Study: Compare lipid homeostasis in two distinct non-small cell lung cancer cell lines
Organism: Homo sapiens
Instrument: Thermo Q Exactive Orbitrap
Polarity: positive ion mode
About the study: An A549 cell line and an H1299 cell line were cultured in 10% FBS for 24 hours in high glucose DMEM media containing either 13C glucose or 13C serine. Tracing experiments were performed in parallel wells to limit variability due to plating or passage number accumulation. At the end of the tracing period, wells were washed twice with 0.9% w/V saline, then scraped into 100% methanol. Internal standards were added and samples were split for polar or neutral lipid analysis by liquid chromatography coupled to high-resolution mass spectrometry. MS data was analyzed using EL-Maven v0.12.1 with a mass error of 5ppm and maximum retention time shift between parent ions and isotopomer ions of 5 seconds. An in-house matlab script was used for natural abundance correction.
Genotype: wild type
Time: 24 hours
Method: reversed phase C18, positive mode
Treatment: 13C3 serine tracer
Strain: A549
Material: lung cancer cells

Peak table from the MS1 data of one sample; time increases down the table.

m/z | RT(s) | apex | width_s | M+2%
502.3266 | 445 | 3.0e5 | 9 | -
303.2310 | 447 | 2.0e5 | 9 | -
510.3554 | 447 | 2.7e6 | 5 | 5
482.3605 | 447 | 2.4e6 | 5 | 5
532.3372 | 447 | 8.4e5 | 5 | 6
504.3423 | 447 | 7.4e5 | 5 | -
670.3808 | 447 | 2.0e5 | 19 | -
628.4993 | 447 | 6.5e5 | 5 | 9
377.3258 | 447 | 2.2e5 | 5 | -
449.3713 | 449 | 4.5e5 | 5 | -
645.4657 | 449 | 2.3e5 | 5 | -
409.3786 | 450 | 6.3e5 | 5 | -
558.3188 | 450 | 2.4e5 | 5 | -
352.3206 | 450 | 2.2e5 | 10 | -
676.4547 | 451 | 7.6e5 | 18 | -
548.3711 | 451 | 2.3e5 | 9 | -
623.4522 | 452 | 2.2e5 | 6 | -
460.2796 | 453 | 8.8e5 | 5 | -
584.4732 | 453 | 7.6e5 | 5 | -
440.3147 | 453 | 3.6e5 | 5 | -
482.2616 | 453 | 3.4e5 | 5 | -
601.4397 | 455 | 2.7e5 | 5 | -
409.2302 | 456 | 3.3e5 | 6 | -
327.2270 | 456 | 1.2e6 | 6 | -
540.4469 | 459 | 8.4e5 | 5 | 6
579.4266 | 459 | 2.9e5 | 6 | -
358.2772 | 459 | 2.3e6 | 9 | 4
536.3709 | 459 | 3.1e5 | 7 | -
380.2591 | 459 | 2.9e5 | 9 | -
506.3605 | 459 | 2.0e5 | 13 | -
508.3761 | 460 | 8.5e5 | 6 | 6
530.3578 | 460 | 2.8e5 | 6 | -
371.1008 | 461 | 2.1e6 | 6 | 17
355.0696 | 461 | 1.7e6 | 6 | 16
554.1757 | 461 | 6.9e5 | 6 | 31
557.4130 | 461 | 3.2e5 | 6 | -
341.3522 | 461 | 2.0e5 | 19 | -
559.1311 | 462 | 3.1e5 | 4 | 29
546.3529 | 462 | 1.9e6 | 5 | 4
428.3732 | 464 | 5.2e5 | 7 | -
684.3959 | 464 | 4.8e5 | 21 | -
335.2211 | 464 | 4.3e5 | 14 | -
496.4205 | 464 | 8.1e5 | 6 | 6
401.2658 | 464 | 2.5e5 | 5 | -
464.3132 | 465 | 7.2e5 | 8 | -
535.3996 | 466 | 3.4e5 | 7 | -
311.1636 | 466 | 3.1e5 | 9 | -
259.2418 | 466 | 2.3e5 | 8 | -
486.2949 | 466 | 2.0e5 | 7 | -
678.4699 | 466 | 7.4e5 | 18 | -
305.2470 | 466 | 5.7e5 | 9 | -
353.3409 | 466 | 5.0e5 | 6 | -
430.3886 | 467 | 2.9e6 | 7 | 5
679.4735 | 468 | 3.4e5 | 16 | -
306.8514 | 468 | 2.6e5 | 147 | -
608.3911 | 468 | 4.9e5 | 6 | -
583.3854 | 468 | 3.9e5 | 5 | -
369.3473 | 468 | 2.0e5 | 7 | -
622.4065 | 469 | 1.0e6 | 7 | -
357.2029 | 469 | 5.0e5 | 16 | -
513.3868 | 469 | 3.8e5 | 6 | -
1008.7398 | 469 | 3.1e5 | 6 | -
685.3992 | 469 | 2.9e5 | 18 | -
341.3042 | 469 | 2.1e5 | 5 | -
315.2262 | 469 | 2.0e5 | 6 | -
717.2449 | 470 | 6.8e5 | 6 | 36
681.3422 | 470 | 4.7e5 | 6 | -
525.1786 | 470 | 3.6e5 | 5 | -
393.0852 | 470 | 3.4e5 | 6 | -
417.3351 | 470 | 2.6e5 | 6 | -
744.2630 | 470 | 2.6e5 | 6 | -
736.4080 | 470 | 2.2e5 | 5 | -
482.3229 | 470 | 2.2e5 | 5 | -
676.4152 | 470 | 2.1e5 | 8 | -
1295.5838 | 471 | 2.7e6 | 5 | 31
1290.6285 | 471 | 2.6e6 | 5 | 31
974.9562 | 471 | 2.3e6 | 4 | -
977.4338 | 471 | 2.2e6 | 4 | -
682.3620 | 471 | 1.7e6 | 6 | 11
695.3567 | 471 | 1.5e6 | 6 | -
972.4793 | 471 | 1.3e6 | 4 | -
1273.6018 | 471 | 1.3e6 | 5 | 33
757.2858 | 471 | 9.6e5 | 6 | -
648.2938 | 471 | 8.1e5 | 4 | -
452.3936 | 471 | 5.7e5 | 6 | -
823.2922 | 471 | 5.6e5 | 6 | -
337.0227 | 471 | 5.5e5 | 5 | -
1296.0856 | 471 | 4.7e5 | 3 | -
699.2784 | 471 | 3.9e5 | 6 | -
779.2353 | 471 | 3.8e5 | 6 | -
727.2729 | 471 | 3.0e5 | 5 | -
735.2714 | 471 | 2.7e5 | 5 | -
705.3403 | 471 | 2.7e5 | 6 | -
667.2713 | 471 | 2.6e5 | 3 | -
732.4783 | 471 | 2.3e5 | 13 | -
666.3309 | 471 | 2.2e5 | 6 | -
636.4592 | 471 | 2.0e5 | 9 | -
668.3451 | 472 | 8.8e5 | 6 | -
207.0319 | 472 | 7.6e5 | 9 | -
449.3705 | 472 | 5.4e5 | 7 | -
